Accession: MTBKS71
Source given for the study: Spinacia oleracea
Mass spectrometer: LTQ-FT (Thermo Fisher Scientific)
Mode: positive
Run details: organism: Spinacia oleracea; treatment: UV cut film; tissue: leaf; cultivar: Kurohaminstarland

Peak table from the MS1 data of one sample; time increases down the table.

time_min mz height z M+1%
13.34 344.134 1.8e4 - -
13.34 469.354 9.0e3 - -
13.43 425.308 9.2e3 - -
13.46 614.330 1.5e4 - -
13.46 691.121 1.5e4 - -
13.46 789.851 1.1e4 - -
13.46 552.900 1.1e4 - -
13.46 502.637 8.9e3 - -
13.46 460.751 8.6e3 - -
13.46 921.487 8.0e3 - -
13.49 425.315 7.8e3 - -
13.52 447.991 9.1e3 - -
13.52 552.917 8.3e3 - -
13.52 464.225 7.7e3 - -
13.52 650.445 7.5e3 - -
13.59 691.109 1.7e4 - -
13.59 394.928 1.2e4 - -
13.59 236.184 1.1e4 - -
13.59 733.966 9.8e3 3 75
13.59 460.746 9.5e3 - -
13.59 502.631 9.5e3 - -
13.62 538.128 2.4e4 1 13
13.62 447.993 1.9e4 - -
13.62 350.117 1.7e4 - -
13.62 240.146 1.3e4 - -
13.62 614.347 9.5e3 - -
13.62 789.869 9.2e3 - -
13.65 548.977 2.6e4 - -
13.65 385.171 1.1e4 - -
13.65 552.905 1.1e4 - -
13.65 1105.778 8.5e3 - -
13.65 329.117 8.3e3 - -
13.65 487.868 8.0e3 - -
13.65 266.233 7.5e3 - -
13.68 732.135 1.3e4 - -
13.68 614.338 1.1e4 - -
13.68 877.959 1.0e4 - -
13.68 671.942 9.0e3 3 66
13.68 629.400 7.6e3 - -
13.71 548.726 2.8e4 2 40
13.71 548.598 8.3e3 - -
13.74 626.829 2.5e4 1 20
13.74 691.128 1.2e4 - -
13.74 548.602 1.2e4 - -
13.74 671.776 7.6e3 3 100
13.77 447.792 1.8e4 - -
13.77 451.122 9.2e3 - -
13.77 732.301 7.9e3 - -
13.80 430.192 2.0e4 - -
13.80 448.193 1.1e4 - -
13.84 614.317 1.4e4 - -
13.84 552.887 1.2e4 - -
13.84 1382.157 9.4e3 - -
13.84 502.629 8.2e3 - -
13.87 447.792 1.9e4 - -
13.87 549.103 1.9e4 - -
13.87 447.199 1.5e4 1 36
13.87 334.161 1.5e4 - -
13.87 877.358 1.3e4 - -
13.87 425.297 8.6e3 - -
13.87 627.689 8.1e3 - -
13.87 460.738 7.8e3 - -
13.90 627.545 2.5e4 - -
13.90 731.968 2.4e4 - -
13.90 548.726 2.0e4 - -
13.90 789.835 1.3e4 - -
13.90 877.758 1.3e4 - -
13.90 1105.741 8.9e3 - -
13.90 559.489 8.8e3 - -
13.93 447.993 2.3e4 - -
13.93 448.194 1.2e4 - -
13.93 691.087 1.1e4 - -
13.93 877.558 1.1e4 - -
13.93 478.138 1.1e4 - -
13.93 559.739 1.0e4 - -
13.96 691.119 1.3e4 - -
13.99 789.824 1.1e4 - -
14.02 691.097 1.5e4 - -
14.02 548.727 1.1e4 - -
14.02 921.461 9.6e3 - -
14.02 425.292 8.2e3 - -
14.05 614.304 1.3e4 - -
14.05 552.875 1.1e4 - -
14.05 789.812 1.0e4 - -
14.05 921.445 7.9e3 - -
14.05 168.102 7.8e3 - -
14.05 168.102 7.4e3 - -
14.08 394.921 8.7e3 - -
14.08 550.178 7.7e3 - -
14.12 627.116 8.9e3 - -
14.18 350.117 1.7e4 - -
14.18 614.332 9.1e3 - -
14.18 271.075 8.8e3 - -
14.21 691.111 1.8e4 - -
14.21 552.897 1.4e4 - -
14.21 394.928 1.2e4 - -
14.21 425.306 1.1e4 - -
14.21 502.633 1.1e4 - -
14.21 460.749 9.7e3 - -
14.21 921.475 9.2e3 - -
14.27 540.948 2.0e4 - -
14.27 552.890 1.2e4 - -
14.37 541.281 1.1e4 - -
14.40 789.811 9.5e3 - -
14.40 443.160 7.7e3 - -
14.43 1382.133 7.8e3 - -
14.46 614.282 1.2e4 - -
14.46 688.157 8.1e3 - -
14.49 691.077 9.1e3 - -
14.49 789.800 8.3e3 - -
14.52 374.109 2.6e4 - -
14.55 551.227 1.2e4 3 106
14.55 691.109 1.2e4 - -
14.55 552.890 9.4e3 - -
14.55 394.925 7.8e3 - -
14.55 812.423 7.6e3 - -
14.59 733.796 8.3e3 - -
14.74 372.187 1.3e4 - -
14.74 394.201 9.2e3 - -
14.74 361.140 8.3e3 - -
14.74 308.001 7.5e3 - -
14.78 691.096 1.7e4 - -
14.78 394.918 1.2e4 - -
14.78 425.295 1.1e4 - -
14.78 709.736 1.0e4 - -
14.78 921.451 9.9e3 - -
14.78 423.127 8.0e3 - -
14.81 402.197 2.5e4 - -
14.81 385.171 1.9e4 - -
14.81 709.848 1.4e4 - -
14.81 236.184 1.3e4 - -
14.81 812.420 9.8e3 - -
14.81 731.300 8.5e3 - -
14.83 798.202 1.1e4 2 154
14.83 239.139 9.7e3 - -
14.86 198.112 2.4e4 - -
14.86 709.959 1.2e4 - -
14.86 912.804 1.1e4 - -
14.86 912.656 8.2e3 - -
14.89 441.181 1.9e4 - -
14.89 798.453 1.8e4 - -
14.89 798.578 1.5e4 - -
14.89 614.298 1.4e4 - -
14.89 912.228 1.4e4 - -
14.89 912.517 1.2e4 - -
14.89 552.871 1.2e4 - -
14.89 710.070 1.2e4 - -
14.89 638.962 1.1e4 - -
14.92 798.328 1.6e4 - -
14.92 912.373 1.3e4 - -
14.92 911.943 7.8e3 1 60
14.96 402.197 1.8e4 - -
14.96 566.155 1.3e4 - -
14.96 589.237 1.1e4 - -
14.98 692.528 2.7e4 - -
14.98 692.278 2.2e4 2 83
14.98 350.117 1.6e4 1 18
15.01 664.203 1.1e4 - -
15.01 470.188 9.5e3 - -
15.05 691.071 1.4e4 - -
15.05 789.796 1.4e4 - -
15.05 552.858 1.0e4 - -
15.08 614.292 1.6e4 - -
15.08 166.086 1.6e4 - -
15.08 552.864 1.4e4 - -
15.08 394.908 1.1e4 - -
15.08 460.721 1.0e4 - -
15.08 425.286 1.0e4 - -
15.08 502.605 9.4e3 - -
15.08 698.337 8.9e3 1 42
15.08 308.001 7.5e3 - -
15.10 253.448 3.0e4 - -
15.10 614.302 2.1e4 - -
15.10 502.612 1.4e4 - -
15.13 691.094 2.3e4 - -
15.13 552.876 2.0e4 - -
15.13 1382.143 1.6e4 - -
15.13 394.913 1.3e4 - -
15.13 460.731 1.3e4 - -
15.13 368.588 1.1e4 - -
15.16 691.111 2.9e4 - -
15.16 552.889 2.6e4 - -
15.16 394.928 2.0e4 - -
15.16 425.302 1.8e4 - -
15.16 460.746 1.7e4 - -
15.16 1266.776 1.7e4 1 48
15.16 368.599 1.6e4 - -
15.16 422.160 1.3e4 - -
15.16 414.286 1.1e4 - -
15.16 610.212 8.4e3 - -
15.18 552.898 1.3e4 - -
15.18 425.309 1.2e4 - -
15.18 502.642 1.2e4 - -
15.18 460.757 1.1e4 - -
15.18 552.913 8.6e3 - -
15.18 394.934 7.9e3 - -
15.21 789.822 1.9e4 - -
15.21 921.452 1.4e4 - -
15.21 752.223 9.8e3 - -
15.21 469.354 7.7e3 - -
15.24 350.117 1.9e4 - -
15.24 1105.727 1.4e4 - -
15.27 394.921 1.3e4 - -
15.27 502.619 1.2e4 - -
15.27 368.593 8.6e3 - -
15.27 539.596 7.7e3 - -
15.36 552.866 1.1e4 - -
15.39 384.115 2.9e4 - -
15.39 394.904 8.3e3 - -
15.39 308.001 8.0e3 - -
15.42 614.288 1.1e4 - -
15.45 355.150 1.1e4 - -
15.45 551.854 8.9e3 - -
15.45 541.281 7.8e3 - -
15.52 691.083 1.5e4 - -
15.52 394.907 8.0e3 - -
15.55 637.646 2.5e4 - -
15.55 460.720 8.1e3 - -
15.58 456.163 1.4e4 - -
15.58 614.275 8.5e3 - -
15.58 267.098 7.9e3 - -
15.61 540.947 2.4e4 - -
15.61 313.138 1.8e4 - -
15.61 650.770 1.2e4 - -
15.64 448.230 1.7e4 - -
15.64 236.184 1.4e4 - -
15.67 350.117 1.6e4 - -
15.67 551.353 1.2e4 - -
15.70 303.794 1.2e4 3 49
15.70 691.069 1.2e4 - -
15.70 516.231 9.3e3 - -
15.70 502.605 8.4e3 - -
15.73 789.800 1.0e4 - -
15.73 313.473 7.6e3 - -
15.80 729.210 3.0e4 1 29
15.80 746.237 2.1e4 1 27
15.80 711.199 1.8e4 - -
15.80 612.229 1.4e4 1 23
15.80 552.876 1.1e4 - -
15.93 272.795 2.5e4 - -
15.93 614.316 1.7e4 - -
15.93 691.104 1.7e4 - -
15.93 552.885 1.4e4 - -
15.93 789.829 1.2e4 - -
15.93 502.625 1.1e4 - -
15.93 921.462 1.1e4 - -
15.93 425.300 1.1e4 - -
15.93 286.471 9.7e3 - -
15.93 1105.746 7.8e3 - -
16.05 768.307 2.7e4 2 60
16.05 236.184 1.6e4 - -
16.05 552.851 9.4e3 - -
16.05 691.057 9.3e3 - -
16.05 381.036 7.7e3 - -
16.08 551.854 8.2e3 - -
16.11 612.230 1.1e4 - -
16.14 434.725 1.9e4 2 38
16.18 691.119 1.4e4 - -
16.18 561.695 1.3e4 - -
16.18 614.330 1.3e4 - -
16.18 561.895 1.1e4 - -
16.18 552.897 1.1e4 - -
16.18 789.846 1.0e4 - -
16.18 1140.659 9.9e3 - -
16.18 394.929 8.3e3 - -
16.21 629.595 9.5e3 - -
16.24 522.075 9.9e3 - -
16.24 460.739 8.5e3 - -
16.24 522.275 7.8e3 - -
16.27 281.160 1.8e4 - -
16.27 691.104 1.5e4 - -
16.27 614.317 1.4e4 - -
16.27 789.828 1.1e4 - -
16.27 1105.742 7.9e3 - -
16.36 499.266 1.7e4 - -
16.36 499.066 1.3e4 - -
16.36 499.467 1.1e4 - -
16.36 789.811 1.1e4 - -
16.36 499.668 9.8e3 - -
16.36 394.913 8.4e3 - -
16.36 623.831 7.8e3 - -
16.39 691.079 1.4e4 - -
16.39 541.485 1.0e4 - -
16.39 541.281 9.0e3 3 51
16.39 394.906 8.9e3 - -
16.39 309.998 8.5e3 - -
16.39 502.606 8.5e3 - -
16.39 425.285 7.9e3 - -
16.39 623.580 7.6e3 - -
16.43 350.117 2.0e4 - -
16.43 541.886 9.0e3 - -
16.43 676.606 8.9e3 - -
16.43 541.686 8.8e3 - -
16.43 731.800 8.6e3 - -
16.43 651.253 8.2e3 - -
16.46 1139.656 1.5e4 - -
16.49 614.282 1.3e4 - -
16.49 691.066 1.2e4 - -
16.49 460.712 8.2e3 - -
16.52 811.920 3.0e4 - -
16.52 518.676 1.7e4 - -
16.52 614.275 1.4e4 - -
16.52 691.057 1.4e4 - -
16.52 552.850 1.1e4 - -
16.52 518.476 1.1e4 - -
16.52 394.165 1.1e4 - -
16.52 308.001 9.1e3 - -
16.52 502.593 8.7e3 - -
16.52 425.273 8.3e3 - -
16.52 921.402 7.8e3 - -
16.55 540.948 2.3e4 - -
16.55 518.877 1.0e4 - -
16.64 614.291 1.4e4 - -
16.64 691.075 1.3e4 - -
16.64 552.865 1.2e4 - -
16.64 789.797 1.1e4 - -
16.64 502.606 9.0e3 - -
16.64 394.905 8.4e3 - -
16.64 921.426 8.3e3 - -
16.64 1105.702 8.1e3 - -
16.64 460.724 8.0e3 - -
16.67 394.897 9.5e3 - -
16.74 350.117 1.7e4 - -
16.77 342.176 1.2e4 - -
16.80 691.093 1.3e4 - -
16.80 614.309 1.3e4 - -
16.80 552.878 1.1e4 - -
16.80 789.819 1.1e4 - -
16.80 903.233 8.8e3 - -
16.80 460.732 7.6e3 - -
16.83 502.618 9.1e3 - -
16.89 594.242 2.3e4 - -
16.92 346.161 2.8e4 - -
16.92 614.301 1.2e4 - -
16.92 249.206 8.0e3 - -
16.95 540.948 2.7e4 - -
16.95 312.156 1.1e4 - -
16.95 552.873 1.0e4 - -
16.95 541.282 9.3e3 - -
16.98 805.187 2.5e4 3 108
16.98 786.166 1.6e4 - -
16.98 552.838 1.3e4 - -
16.98 298.097 1.3e4 - -
16.98 425.262 9.6e3 - -
16.98 966.422 9.4e3 - -
16.98 460.702 9.2e3 - -
16.98 966.224 8.8e3 - -
16.98 690.590 7.5e3 - -
17.01 699.494 2.6e4 2 86
17.01 699.744 2.4e4 2 54
17.01 614.266 1.6e4 - -
17.01 346.495 1.4e4 - -
17.01 255.091 1.2e4 - -
17.01 393.586 7.4e3 - -
17.04 552.846 1.0e4 - -
17.04 502.588 8.3e3 - -
17.04 977.450 7.5e3 - -
17.07 413.142 2.6e4 - -
17.07 386.203 2.1e4 - -
17.07 369.176 1.2e4 - -
17.07 445.135 9.3e3 - -
17.10 789.763 1.3e4 - -
17.10 802.521 1.1e4 3 205
17.10 1382.046 1.0e4 - -
17.10 502.583 9.7e3 - -
17.10 1105.651 9.7e3 - -
17.10 394.891 8.3e3 - -
17.10 425.266 8.2e3 - -
17.13 802.688 1.9e4 3 94
17.13 307.169 8.7e3 - -
17.16 789.787 1.0e4 - -
17.22 223.133 1.1e4 - -
17.22 1011.513 7.6e3 - -
17.22 223.132 7.6e3 - -
17.22 266.233 7.5e3 - -
17.29 614.259 1.3e4 - -
17.29 255.091 1.0e4 - -
17.29 502.576 8.6e3 - -
17.29 460.696 7.7e3 - -
17.32 339.129 1.9e4 - -
17.32 349.489 1.5e4 - -
17.32 356.155 1.1e4 - -
17.35 691.092 8.8e3 - -
17.41 469.354 7.5e3 - -
17.45 394.895 1.3e4 - -
17.45 547.953 1.1e4 - -
17.45 308.001 1.0e4 - -
17.47 552.848 1.8e4 - -
17.47 921.400 1.8e4 - -
17.47 614.284 1.7e4 - -
17.47 308.472 1.5e4 - -
17.47 552.855 1.5e4 - -
17.47 394.899 1.4e4 - -
17.47 425.269 1.4e4 - -
17.47 502.589 1.3e4 - -
17.47 460.708 1.1e4 - -
17.47 368.568 9.4e3 - -
17.47 269.798 8.1e3 - -
17.50 656.543 2.6e4 - -
17.50 789.774 2.1e4 - -
